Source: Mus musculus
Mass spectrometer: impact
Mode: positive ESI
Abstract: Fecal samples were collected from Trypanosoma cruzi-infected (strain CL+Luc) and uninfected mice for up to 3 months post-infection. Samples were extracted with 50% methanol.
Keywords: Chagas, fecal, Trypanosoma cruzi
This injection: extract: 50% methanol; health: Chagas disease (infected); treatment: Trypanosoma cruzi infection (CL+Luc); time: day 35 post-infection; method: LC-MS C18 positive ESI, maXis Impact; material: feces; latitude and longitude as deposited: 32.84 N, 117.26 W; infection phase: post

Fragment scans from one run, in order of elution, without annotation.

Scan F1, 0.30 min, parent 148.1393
82.021 / 81, 84.052 / 891, 84.089 / 999, 85.093 / 141, 87.000 / 165, 100.031 / 94, 100.120 / 172, 105.010 / 292, 123.021 / 112, 148.139 / 538

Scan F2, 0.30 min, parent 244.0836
144.988 / 269, 162.999 / 999, 163.999 / 258, 190.994 / 815, 191.996 / 260, 192.993 / 310, 200.979 / 221, 218.989 / 977, 219.988 / 334, 220.987 / 362

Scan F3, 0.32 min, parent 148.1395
68.991 / 136, 82.023 / 78, 84.052 / 927, 84.088 / 999, 87.000 / 488, 105.011 / 519, 123.019 / 248, 128.026 / 151, 146.036 / 119, 148.138 / 277

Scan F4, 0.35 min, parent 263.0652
119.026 / 317, 122.077 / 791, 129.009 / 313, 144.054 / 316, 147.019 / 530, 155.026 / 293, 162.999 / 489, 173.035 / 511, 190.994 / 999, 218.988 / 994

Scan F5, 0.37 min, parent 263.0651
119.025 / 411, 122.078 / 999, 129.009 / 376, 144.054 / 343, 147.020 / 647, 155.024 / 350, 163.000 / 549, 173.035 / 515, 190.993 / 853, 218.989 / 867

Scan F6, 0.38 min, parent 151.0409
68.990 / 267, 82.022 / 155, 87.000 / 746, 96.995 / 223, 100.031 / 208, 105.010 / 999, 118.041 / 238, 123.020 / 429, 128.026 / 465, 146.036 / 167

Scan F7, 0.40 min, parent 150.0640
68.991 / 269, 84.052 / 415, 87.000 / 914, 100.031 / 240, 105.010 / 999, 110.042 / 183, 123.020 / 438, 128.025 / 603, 135.037 / 285, 146.035 / 251

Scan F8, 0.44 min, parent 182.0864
91.061 / 999, 95.057 / 553, 105.051 / 133, 107.056 / 220, 113.016 / 115, 119.055 / 794, 123.050 / 570, 131.026 / 217, 136.082 / 839, 149.035 / 174

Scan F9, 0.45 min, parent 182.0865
91.062 / 999, 95.056 / 477, 105.052 / 154, 107.056 / 220, 119.056 / 628, 123.050 / 517, 131.026 / 129, 136.082 / 744, 147.051 / 134, 149.034 / 131

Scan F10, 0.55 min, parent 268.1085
84.087 / 54, 122.077 / 72, 136.068 / 999, 137.052 / 201, 137.071 / 53, 137.112 / 122, 152.064 / 165, 220.988 / 42, 221.171 / 191, 266.189 / 38

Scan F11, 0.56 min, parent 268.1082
119.042 / 33, 122.077 / 33, 136.068 / 999, 137.052 / 192, 137.113 / 119, 150.057 / 26, 152.062 / 204, 221.170 / 143, 234.957 / 46, 266.193 / 44

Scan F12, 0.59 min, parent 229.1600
70.073 / 182, 84.089 / 185, 100.083 / 133, 110.076 / 97, 112.058 / 100, 136.106 / 137, 142.093 / 999, 149.113 / 193, 227.141 / 128, 229.160 / 618

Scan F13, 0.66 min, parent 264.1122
84.088 / 79, 98.983 / 120, 122.078 / 211, 136.068 / 462, 137.113 / 145, 149.052 / 247, 166.078 / 999, 167.080 / 114, 221.170 / 192, 246.094 / 109

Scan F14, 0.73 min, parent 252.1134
84.052 / 47, 84.088 / 80, 110.077 / 47, 119.044 / 62, 136.068 / 999, 137.052 / 204, 137.072 / 51, 149.077 / 47, 161.073 / 48, 234.957 / 360

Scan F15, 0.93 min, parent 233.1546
84.086 / 288, 110.077 / 326, 158.935 / 502, 174.989 / 345, 176.945 / 319, 194.954 / 367, 198.934 / 553, 203.943 / 379, 216.947 / 999, 230.937 / 364

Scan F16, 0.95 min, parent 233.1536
84.088 / 637, 120.086 / 480, 130.071 / 510, 158.936 / 468, 168.929 / 346, 169.938 / 447, 176.943 / 438, 198.936 / 653, 216.943 / 999, 230.935 / 501

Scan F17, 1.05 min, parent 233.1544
74.068 / 900, 84.087 / 457, 86.105 / 999, 120.086 / 507, 130.073 / 450, 132.109 / 468, 168.932 / 578, 169.937 / 545, 176.945 / 361, 216.944 / 783

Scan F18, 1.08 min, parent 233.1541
74.069 / 581, 84.088 / 243, 84.967 / 299, 86.104 / 764, 158.934 / 410, 176.944 / 275, 198.932 / 679, 204.949 / 270, 216.945 / 999, 221.064 / 328

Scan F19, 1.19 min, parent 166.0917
79.063 / 139, 84.967 / 924, 91.063 / 105, 95.057 / 110, 102.976 / 102, 103.061 / 663, 105.051 / 55, 120.088 / 999, 124.981 / 52, 142.992 / 94

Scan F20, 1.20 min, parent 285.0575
118.072 / 146, 132.089 / 107, 144.087 / 186, 146.066 / 999, 147.075 / 88, 159.097 / 299, 188.076 / 951, 189.077 / 104, 244.939 / 146, 263.909 / 289

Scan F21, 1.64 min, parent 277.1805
100.081 / 68, 136.081 / 161, 198.935 / 87, 213.927 / 48, 216.945 / 135, 234.956 / 999, 235.956 / 135, 236.956 / 122, 252.966 / 262, 253.964 / 48

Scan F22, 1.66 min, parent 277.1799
100.083 / 86, 118.091 / 71, 136.081 / 168, 198.937 / 116, 216.946 / 252, 234.956 / 999, 235.955 / 117, 236.954 / 70, 252.967 / 341, 253.965 / 49

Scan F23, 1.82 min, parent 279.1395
91.061 / 144, 100.082 / 240, 116.077 / 245, 118.093 / 198, 119.055 / 231, 136.081 / 999, 169.938 / 203, 234.956 / 161, 235.954 / 333, 236.955 / 209

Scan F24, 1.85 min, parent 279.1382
91.061 / 157, 100.082 / 138, 116.078 / 234, 119.055 / 116, 136.082 / 999, 213.925 / 113, 234.957 / 178, 235.958 / 362, 236.955 / 167, 254.967 / 128

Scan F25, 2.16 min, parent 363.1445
86.042 / 98, 150.059 / 59, 233.102 / 63, 260.105 / 328, 278.117 / 530, 279.117 / 73, 304.096 / 999, 305.104 / 72, 320.907 / 61, 337.208 / 101

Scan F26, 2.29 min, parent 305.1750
82.074 / 110, 100.082 / 999, 125.066 / 110, 137.113 / 345, 146.087 / 337, 221.168 / 146, 263.909 / 484, 264.210 / 178, 266.190 / 142, 281.919 / 117

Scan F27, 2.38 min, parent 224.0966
107.056 / 999, 108.059 / 76, 138.969 / 131, 151.044 / 53, 156.981 / 195, 162.062 / 131, 166.964 / 70, 174.990 / 466, 176.987 / 71, 184.975 / 376

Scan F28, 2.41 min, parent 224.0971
107.056 / 999, 108.059 / 65, 121.069 / 66, 138.969 / 49, 140.988 / 43, 149.064 / 63, 156.979 / 156, 174.991 / 504, 176.987 / 60, 184.973 / 370

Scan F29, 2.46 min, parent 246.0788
107.055 / 189, 151.051 / 191, 156.086 / 277, 182.069 / 627, 202.078 / 511, 215.084 / 740, 216.094 / 213, 217.100 / 387, 230.109 / 999, 234.958 / 220

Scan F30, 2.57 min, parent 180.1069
91.062 / 91, 103.061 / 500, 104.058 / 59, 120.087 / 999, 121.090 / 65, 156.981 / 96, 161.051 / 49, 162.059 / 66, 174.990 / 228, 176.985 / 109
